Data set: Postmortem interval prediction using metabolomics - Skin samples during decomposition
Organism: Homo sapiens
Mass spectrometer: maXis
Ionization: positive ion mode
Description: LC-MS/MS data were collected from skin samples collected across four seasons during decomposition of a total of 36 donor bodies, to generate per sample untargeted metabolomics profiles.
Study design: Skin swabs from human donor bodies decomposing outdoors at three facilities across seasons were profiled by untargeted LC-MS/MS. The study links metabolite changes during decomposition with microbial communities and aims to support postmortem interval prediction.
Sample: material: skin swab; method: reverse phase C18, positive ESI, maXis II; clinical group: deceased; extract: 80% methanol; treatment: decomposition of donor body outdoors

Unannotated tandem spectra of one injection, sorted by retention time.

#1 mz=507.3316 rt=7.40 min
109.104   249; 116.106   168; 123.078   280; 164.146   199; 175.116   345; 194.154   240; 195.135   170; 195.159   213; 208.105   220; 213.153   297; 229.141   185; 247.127   999; 248.137   177; 277.221   235; 279.229   201; 286.215   170; 293.200   515; 319.257   175; 339.266   192; 342.221   185; 377.222   261; 395.238   273; 437.340   172; 490.391   216; 491.375   172; 505.296   230; 505.351   345; 505.400   185

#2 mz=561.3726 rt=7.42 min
115.067   53; 117.093   68; 137.123   60; 191.078   55; 203.184   60; 207.095   67; 207.137   283; 208.142   216; 249.148   807; 250.145   144; 251.127   158; 266.132   72; 267.151   536; 268.164   78; 269.182   56; 289.167   60; 295.224   56; 298.138   194; 307.181   78; 325.193   67; 333.208   53; 335.221   216; 336.232   60; 501.341   122; 559.319   136; 559.357   141; 559.395   115; 561.376   999

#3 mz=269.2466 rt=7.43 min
93.064   216; 95.077   145; 97.104   179; 115.076   298; 115.101   114; 121.107   199; 123.116   231; 125.098   133; 135.110   150; 137.137   126; 145.103   135; 155.187   102; 157.121   221; 163.153   136; 165.163   109; 167.146   218; 171.137   196; 177.164   148; 181.160   187; 185.152   266; 191.178   298; 199.168   187; 209.210   119; 229.205   111; 233.226   739; 251.235   999; 252.247   180; 267.164   126

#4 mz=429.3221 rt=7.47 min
123.085   104; 130.100   104; 156.095   154; 166.999   120; 173.080   148; 175.142   139; 183.166   152; 193.159   139; 210.862   116; 211.112   170; 212.197   182; 213.137   104; 213.184   141; 216.122   102; 229.139   999; 230.112   109; 230.146   109; 241.212   931; 242.219   268; 255.142   152; 255.181   111; 271.236   129; 277.217   116; 295.245   139; 321.284   139; 322.271   109; 411.316   297; 412.326   134

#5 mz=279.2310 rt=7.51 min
81.069   336; 91.055   243; 95.063   367; 109.074   300; 121.101   290; 123.116   833; 133.100   269; 135.122   269; 150.114   342; 151.147   254; 160.114   254; 161.136   357; 163.105   290; 165.162   274; 167.112   300; 179.146   300; 193.156   331; 197.135   285; 209.153   264; 221.117   259; 237.160   305; 245.192   316; 261.225   445; 262.195   331; 263.241   999; 275.051   336; 277.113   321; 277.209   740

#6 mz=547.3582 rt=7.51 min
93.066   246; 202.115   246; 205.075   250; 207.095   493; 213.143   225; 217.120   326; 222.153   232; 231.152   212; 234.049   225; 241.216   246; 251.133   316; 253.181   284; 276.216   274; 277.201   225; 297.284   347; 317.205   222; 318.230   215; 332.217   274; 337.096   999; 338.096   288; 349.163   215; 376.293   253; 377.286   239; 459.271   385; 531.382   472; 544.260   225; 545.342   538; 545.383   232

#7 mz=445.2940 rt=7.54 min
85.062   69; 111.078   65; 115.082   62; 129.099   85; 130.097   47; 165.027   51; 165.060   122; 167.060   120; 177.113   67; 184.055   50; 214.144   85; 221.123   65; 229.179   58; 233.081   113; 234.086   82; 271.196   48; 279.226   74; 289.095   55; 301.212   999; 302.071   50; 302.217   188; 303.225   66; 411.373   58; 427.160   50; 427.335   105; 428.374   55; 443.304   243; 445.291   522

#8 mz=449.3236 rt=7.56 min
93.034   73; 113.098   49; 154.111   57; 164.153   52; 167.073   137; 173.124   58; 185.156   55; 193.140   64; 208.102   50; 233.085   57; 245.225   53; 258.179   70; 275.186   80; 277.208   89; 295.237   53; 303.236   152; 304.214   53; 321.281   51; 337.186   55; 340.304   57; 349.242   49; 411.292   59; 411.349   58; 430.395   49; 446.255   49; 447.297   87; 447.324   107; 449.329   999

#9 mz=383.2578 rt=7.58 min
84.046   34; 93.070   34; 105.038   33; 113.016   40; 148.060   46; 171.101   35; 171.140   149; 173.108   38; 173.143   36; 177.124   34; 185.129   34; 199.126   34; 201.151   32; 202.129   39; 211.119   34; 213.136   131; 227.121   32; 236.204   34; 239.129   38; 243.126   62; 251.154   43; 253.161   41; 291.265   51; 293.214   43; 309.157   39; 319.257   37; 363.173   35; 383.262   999

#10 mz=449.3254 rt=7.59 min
95.082   20; 99.086   19; 105.064   26; 109.094   21; 111.073   21; 147.119   21; 148.092   23; 153.054   25; 157.121   40; 167.055   18; 169.085   47; 176.144   21; 189.104   19; 247.185   22; 275.156   28; 275.189   19; 277.214   31; 288.216   19; 303.232   47; 319.229   20; 335.259   20; 385.310   20; 417.118   18; 429.347   21; 447.226   20; 447.285   34; 447.320   50; 449.320   999

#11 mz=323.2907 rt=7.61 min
77.043   512; 91.059   666; 93.071   975; 99.081   439; 105.051   439; 109.094   739; 111.118   552; 113.102   503; 137.133   430; 154.137   739; 163.144   512; 165.134   552; 175.139   601; 181.159   999; 197.156   512; 219.218   536; 221.190   495; 245.167   658; 245.225   715; 246.234   601; 261.203   439; 263.237   934; 264.245   739; 276.243   528; 279.212   552; 287.168   495; 321.274   674; 321.313   528

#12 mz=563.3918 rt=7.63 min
95.050   117; 165.087   242; 195.133   101; 207.100   445; 207.136   999; 208.138   231; 249.140   170; 251.120   221; 252.124   131; 266.122   118; 267.155   400; 275.162   90; 290.192   129; 298.141   652; 299.143   126; 307.180   97; 317.205   91; 337.228   217; 353.193   130; 365.252   108; 375.311   108; 395.245   91; 437.278   91; 547.404   124; 560.136   114; 561.349   150; 561.419   132; 563.388   966

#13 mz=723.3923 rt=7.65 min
179.113   38; 186.114   26; 213.122   22; 237.111   24; 247.101   22; 253.147   25; 255.156   32; 264.190   23; 265.144   69; 278.932   23; 279.144   30; 293.211   23; 295.266   23; 313.197   25; 335.181   21; 337.049   99; 337.103   782; 338.106   139; 339.086   25; 365.133   82; 368.188   22; 374.314   24; 409.275   999; 410.281   264; 410.347   21; 411.278   76; 702.515   24; 721.448   29

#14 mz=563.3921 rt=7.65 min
124.023   96; 163.120   100; 165.084   304; 166.095   94; 175.109   149; 177.123   147; 202.167   99; 207.101   469; 207.134   772; 208.132   149; 247.111   106; 249.134   156; 250.125   104; 251.037   99; 251.123   281; 252.125   157; 266.155   124; 267.152   636; 281.143   166; 298.143   739; 299.149   170; 309.222   119; 319.217   101; 337.245   111; 395.238   267; 432.293   110; 561.391   147; 563.389   999

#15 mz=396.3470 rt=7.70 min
95.089   338; 103.953   319; 112.031   278; 115.058   269; 132.095   999; 133.100   278; 141.095   274; 146.129   224; 177.057   219; 177.163   260; 181.123   228; 186.160   242; 191.116   219; 197.191   210; 207.176   219; 211.103   215; 213.164   205; 220.177   215; 224.132   219; 227.163   347; 237.148   242; 250.154   246; 259.192   219; 279.251   246; 280.230   246; 296.261   224; 377.271   233; 378.304   292

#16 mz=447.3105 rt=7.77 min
157.127   104; 161.127   40; 165.087   56; 181.107   37; 189.108   38; 194.126   49; 195.061   40; 200.082   45; 207.101   40; 235.165   65; 247.131   40; 261.189   40; 269.175   40; 271.257   52; 301.195   58; 302.832   54; 303.195   87; 303.235   390; 304.228   108; 309.280   45; 317.208   44; 345.141   48; 353.291   46; 389.200   45; 445.233   221; 445.371   40; 445.701   37; 447.306   999

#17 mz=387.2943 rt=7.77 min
103.084   47; 105.036   561; 109.089   70; 111.079   61; 122.980   67; 123.047   999; 124.045   90; 125.039   102; 130.046   57; 131.041   57; 131.055   65; 143.105   63; 155.111   70; 173.117   47; 189.113   59; 199.121   54; 201.131   56; 213.150   508; 214.146   67; 214.176   63; 215.152   62; 239.233   59; 247.169   57; 255.189   63; 261.166   55; 358.227   49; 371.307   62; 387.292   148

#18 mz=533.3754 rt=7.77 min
91.057   89; 121.093   59; 161.068   58; 181.085   55; 201.149   95; 235.119   52; 239.126   68; 239.211   57; 241.198   67; 255.157   74; 261.143   65; 271.063   55; 273.176   60; 286.188   57; 326.097   58; 329.167   55; 331.185   55; 336.251   65; 337.260   59; 361.244   98; 365.153   71; 433.295   58; 437.287   54; 489.328   61; 515.390   67; 531.268   79; 531.352   250; 533.376   999

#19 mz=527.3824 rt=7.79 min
99.085   396; 107.088   477; 109.103   290; 187.094   294; 189.106   412; 192.196   326; 212.198   375; 213.143   396; 214.151   330; 227.129   999; 230.146   298; 245.143   375; 246.135   310; 255.159   318; 273.166   436; 277.220   302; 293.216   318; 295.268   351; 323.294   921; 339.276   979; 351.241   330; 445.340   477; 509.344   636; 509.379   718; 510.374   318; 524.367   465; 525.363   375; 525.392   302

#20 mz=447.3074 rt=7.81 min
121.099   19; 129.091   20; 137.098   18; 155.013   19; 157.125   24; 167.068   31; 167.075   29; 203.160   25; 208.160   20; 221.127   24; 247.137   26; 255.238   19; 277.168   18; 277.218   28; 303.153   43; 303.232   528; 304.233   66; 319.229   37; 319.796   17; 333.241   17; 344.331   19; 345.191   18; 427.361   18; 429.340   22; 431.231   19; 445.236   140; 445.319   30; 447.307   999

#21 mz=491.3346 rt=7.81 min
140.101   108; 157.114   112; 195.065   108; 198.150   94; 213.148   205; 239.089   101; 251.133   121; 307.193   127; 319.220   102; 321.282   165; 335.258   97; 337.194   130; 337.223   96; 351.219   118; 352.194   105; 361.269   222; 362.242   100; 363.204   100; 368.130   92; 377.235   104; 391.247   171; 403.241   739; 404.252   260; 473.322   450; 474.341   174; 489.240   124; 489.306   286; 491.337   999

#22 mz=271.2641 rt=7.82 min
92.056   151; 100.882   60; 109.095   173; 111.122   108; 113.098   208; 181.158   108; 189.119   95; 216.195   161; 229.216   178; 251.225   128; 253.118   90; 253.168   88; 253.208   103; 255.158   158; 271.267   999

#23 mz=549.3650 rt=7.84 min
101.067   284; 139.119   288; 157.103   323; 201.170   276; 203.059   354; 211.094   323; 233.080   785; 247.127   276; 249.076   346; 265.139   474; 267.118   346; 274.182   326; 277.207   412; 293.165   299; 337.090   424; 337.107   587; 338.064   307; 338.099   338; 338.137   358; 377.264   611; 379.218   715; 380.253   315; 393.200   330; 486.369   490; 487.357   999; 501.360   311; 531.381   381; 547.368   412

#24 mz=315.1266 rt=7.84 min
81.068   22; 85.032   23; 95.086   119; 97.103   38; 105.033   42; 109.102   44; 111.122   25; 123.121   78; 137.131   46; 149.061   350; 222.220   22; 239.236   999; 240.241   143; 257.251   37; 297.279   418; 298.280   106; 299.293   27

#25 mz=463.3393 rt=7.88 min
106.073   89; 123.119   71; 137.089   69; 149.048   82; 167.066   138; 169.121   78; 171.132   65; 173.094   66; 173.118   93; 186.147   81; 195.095   77; 201.159   89; 207.064   116; 207.145   77; 209.109   65; 219.013   71; 221.114   66; 249.148   86; 250.145   71; 267.219   87; 275.251   67; 277.215   111; 293.255   67; 295.252   90; 346.251   94; 416.790   69; 432.422   70; 463.343   999

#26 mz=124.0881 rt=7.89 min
123.094   145; 124.088   999

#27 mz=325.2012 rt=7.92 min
95.043   70; 95.083   75; 111.080   83; 111.099   102; 115.072   113; 123.114   74; 129.087   69; 139.113   85; 155.109   71; 163.157   75; 181.164   80; 185.150   88; 195.175   90; 199.148   69; 201.179   88; 213.180   125; 247.254   74; 261.152   78; 263.232   89; 265.254   159; 266.248   180; 281.256   103; 283.251   138; 283.268   189; 305.182   100; 307.260   89; 323.227   73; 325.197   999

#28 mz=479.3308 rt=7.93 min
95.047   25; 95.072   24; 95.091   27; 113.094   39; 127.075   28; 141.053   25; 200.204   24; 208.096   23; 211.120   39; 213.152   26; 215.163   25; 225.070   22; 235.138   25; 254.257   29; 266.108   28; 269.233   62; 275.194   29; 283.150   28; 331.234   35; 333.244   28; 403.273   23; 425.302   23; 461.331   32; 476.338   23; 477.300   41; 477.332   39; 477.369   51; 479.335   999

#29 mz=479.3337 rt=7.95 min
95.085   42; 110.104   38; 129.082   40; 159.068   44; 169.070   53; 185.125   48; 195.097   36; 199.138   39; 214.082   43; 230.128   35; 237.117   38; 237.184   48; 241.196   35; 269.213   38; 275.193   35; 280.214   47; 293.208   38; 295.214   35; 305.238   37; 321.277   101; 323.098   58; 323.280   37; 345.242   33; 463.410   35; 477.243   51; 477.316   329; 477.365   168; 479.330   999

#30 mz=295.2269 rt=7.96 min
95.052   173; 107.081   275; 109.102   160; 119.089   170; 125.130   157; 126.088   160; 131.088   186; 136.120   208; 147.123   205; 149.123   163; 151.117   154; 161.131   388; 163.146   237; 175.105   150; 177.132   234; 179.146   314; 189.109   288; 191.123   160; 195.138   253; 223.139   173; 259.177   218; 276.220   253; 277.183   397; 277.220   573; 278.208   208; 279.232   330; 293.213   423; 295.231   999

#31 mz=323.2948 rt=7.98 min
91.057   100; 99.088   78; 107.093   81; 123.119   52; 149.141   90; 157.105   68; 157.125   83; 167.104   60; 167.135   111; 177.152   96; 185.155   72; 189.125   65; 193.157   57; 241.182   67; 247.182   48; 247.241   60; 265.244   206; 283.255   38; 287.241   59; 307.201   74; 307.254   55; 310.074   20; 321.153   116; 321.252   68; 323.294   999

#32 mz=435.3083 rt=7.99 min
129.092   148; 139.104   170; 145.105   213; 149.128   139; 157.123   999; 158.133   151; 163.135   225; 175.137   160; 189.096   185; 197.137   173; 209.155   142; 211.143   293; 213.108   167; 237.218   154; 247.140   145; 247.175   250; 259.206   114; 265.181   111; 293.184   182; 318.191   148; 319.223   114; 320.225   114; 373.153   160; 373.293   114; 396.195   173; 415.321   111; 417.338   160; 433.298   321

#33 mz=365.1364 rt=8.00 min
95.088   16; 97.105   12; 145.101   13; 171.126   11; 175.135   12; 242.195   11; 243.096   10; 249.147   11; 250.187   11; 273.254   13; 277.222   20; 307.122   11; 363.200   43; 363.288   520; 365.135   999

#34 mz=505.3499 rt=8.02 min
149.134   17; 187.117   16; 189.097   15; 199.105   18; 221.044   19; 249.136   22; 251.200   16; 275.148   16; 275.200   34; 276.205   21; 277.213   28; 298.280   16; 309.206   16; 321.269   16; 335.209   17; 335.261   21; 351.208   22; 361.272   398; 361.331   21; 362.231   53; 362.277   80; 383.195   21; 389.267   19; 417.263   51; 433.114   18; 488.340   17; 503.279   15; 505.353   999

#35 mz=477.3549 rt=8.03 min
97.101   46; 137.136   37; 147.104   65; 149.077   31; 157.126   43; 161.101   45; 167.065   40; 169.085   51; 170.005   43; 180.131   33; 192.146   38; 195.072   59; 197.090   39; 231.088   32; 249.159   52; 257.198   33; 263.175   31; 275.189   57; 297.276   37; 298.254   52; 305.231   37; 361.261   37; 381.282   45; 439.340   34; 459.314   36; 474.332   53; 475.311   55; 477.358   999

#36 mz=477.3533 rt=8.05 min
157.124   38; 165.096   44; 184.074   33; 197.145   39; 208.084   35; 211.137   31; 219.178   35; 221.113   79; 225.076   31; 225.156   30; 237.112   42; 247.161   34; 259.204   33; 261.122   29; 263.224   35; 266.193   29; 277.173   36; 302.217   32; 320.222   44; 321.252   43; 323.258   35; 331.260   32; 361.266   32; 374.263   43; 474.336   35; 475.268   45; 475.324   78; 477.352   999

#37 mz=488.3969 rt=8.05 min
99.086   80; 100.115   112; 107.051   90; 123.106   87; 125.091   110; 150.054   87; 157.073   85; 157.090   185; 157.120   999; 159.128   83; 181.123   81; 184.147   88; 185.147   105; 187.102   180; 198.115   88; 206.089   154; 207.094   90; 231.149   105; 263.186   98; 269.253   90; 291.219   149; 321.282   373; 337.247   132; 337.283   83; 355.264   136; 375.258   93; 419.179   81; 454.339   93

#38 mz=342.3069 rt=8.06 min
79.067   67; 95.086   71; 105.037   106; 109.083   69; 111.098   111; 121.093   73; 135.097   65; 135.120   83; 136.122   72; 139.098   87; 157.124   184; 163.076   784; 181.154   73; 213.175   70; 227.132   71; 227.164   72; 247.236   272; 248.251   208; 265.254   999; 266.226   85; 266.256   144; 283.257   73; 299.267   114; 323.251   109; 323.292   288; 324.301   66; 340.020   95; 342.303   90

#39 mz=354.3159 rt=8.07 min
95.081   140; 110.100   157; 118.090   652; 133.100   322; 172.091   91; 173.121   396; 174.126   297; 183.133   454; 193.153   421; 222.046   446; 233.067   347; 241.193   297; 279.214   454; 285.065   347; 296.258   272; 314.291   446; 316.201   305; 319.227   91; 327.344   256; 331.303   784; 335.244   619; 336.273   636; 337.269   215; 339.264   347; 352.159   198; 352.346   553; 354.319   999

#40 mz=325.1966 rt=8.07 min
91.054   683; 93.075   854; 105.071   697; 109.102   841; 111.045   723; 133.076   841; 139.060   539; 141.162   368; 155.162   591; 162.055   789; 180.118   749; 187.097   565; 192.169   407; 246.147   736; 247.233   775; 261.180   907; 264.001   381; 265.224   789; 277.220   512; 283.260   775; 284.269   709; 296.041   697; 308.240   355; 323.145   644; 323.188   880; 323.234   999; 323.289   985

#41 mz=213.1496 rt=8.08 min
109.096   123; 135.077   50; 150.063   213; 173.114   100; 197.104   120; 211.095   113; 213.151   999

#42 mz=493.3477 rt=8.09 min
175.101   25; 177.119   29; 195.065   70; 196.100   23; 213.143   46; 214.044   32; 214.145   23; 237.089   23; 247.117   24; 247.189   23; 251.127   87; 270.109   31; 283.123   23; 319.154   32; 323.196   33; 323.286   24; 335.252   22; 337.264   24; 351.206   47; 363.152   40; 363.211   660; 364.219   132; 366.216   23; 377.233   27; 475.327   37; 490.382   22; 491.349   57; 493.348   999

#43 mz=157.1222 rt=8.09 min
101.581   55; 138.105   196; 157.122   999

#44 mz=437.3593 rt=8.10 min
123.122   42; 125.103   40; 133.089   52; 157.122   999; 157.196   37; 158.126   204; 159.105   38; 172.105   35; 175.135   35; 180.110   35; 185.143   35; 185.157   36; 195.178   35; 213.148   49; 223.044   40; 242.079   42; 245.219   36; 261.223   44; 263.178   63; 264.235   42; 269.185   39; 277.223   37; 297.157   42; 321.239   49; 321.276   133; 322.290   100; 421.308   44; 435.318   49

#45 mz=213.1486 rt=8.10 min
88.113   782; 105.034   517; 107.089   698; 130.121   481; 137.101   999; 139.115   819; 149.080   734; 159.103   421; 173.122   397; 195.133   349

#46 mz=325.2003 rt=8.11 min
109.097   461; 133.080   362; 137.089   670; 161.126   626; 174.983   802; 181.153   999; 191.143   813; 213.134   758; 247.236   560; 248.242   461; 257.218   549; 265.257   330; 266.254   527; 271.027   198; 275.205   362; 279.192   560; 283.240   571; 285.280   648; 307.252   406; 323.268   428; 323.301   395

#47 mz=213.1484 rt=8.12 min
91.057   165; 150.053   123; 150.107   37; 153.835   33; 186.152   98; 213.146   999

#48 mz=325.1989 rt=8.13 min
91.055   648; 135.116   595; 137.084   520; 139.145   266; 149.125   595; 151.108   680; 171.125   255; 195.183   329; 209.185   181; 211.153   542; 229.156   616; 241.195   637; 247.235   999; 256.237   308; 263.229   372; 265.253   457; 265.275   882; 267.274   446; 273.195   510; 279.245   744; 282.130   382; 285.256   584; 285.287   552; 307.219   319; 308.238   712; 309.212   510; 323.176   372; 323.265   393

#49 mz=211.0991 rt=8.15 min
105.037   769; 145.093   230; 149.045   579; 149.065   999; 193.083   115; 193.128   535; 211.103   260

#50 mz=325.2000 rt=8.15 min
95.086   72; 97.105   103; 103.068   91; 123.116   149; 133.107   75; 137.130   89; 149.130   71; 167.113   78; 181.160   120; 191.188   72; 200.201   91; 223.212   50; 245.209   65; 249.201   84; 249.247   44; 261.192   47; 265.200   75; 265.251   128; 267.262   205; 268.273   72; 283.246   52; 284.260   46; 285.277   600; 286.289   165; 303.279   124; 307.217   74; 323.286   69; 325.199   999

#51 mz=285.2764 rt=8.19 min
87.041   785; 97.084   642; 107.085   999; 111.111   262; 138.122   868; 153.139   131; 163.109   702; 187.159   737; 187.178   607; 200.204   726; 213.166   523; 219.224   928; 228.161   404; 230.966   345; 243.134   512; 243.222   404; 266.254   381; 267.156   369; 270.212   512
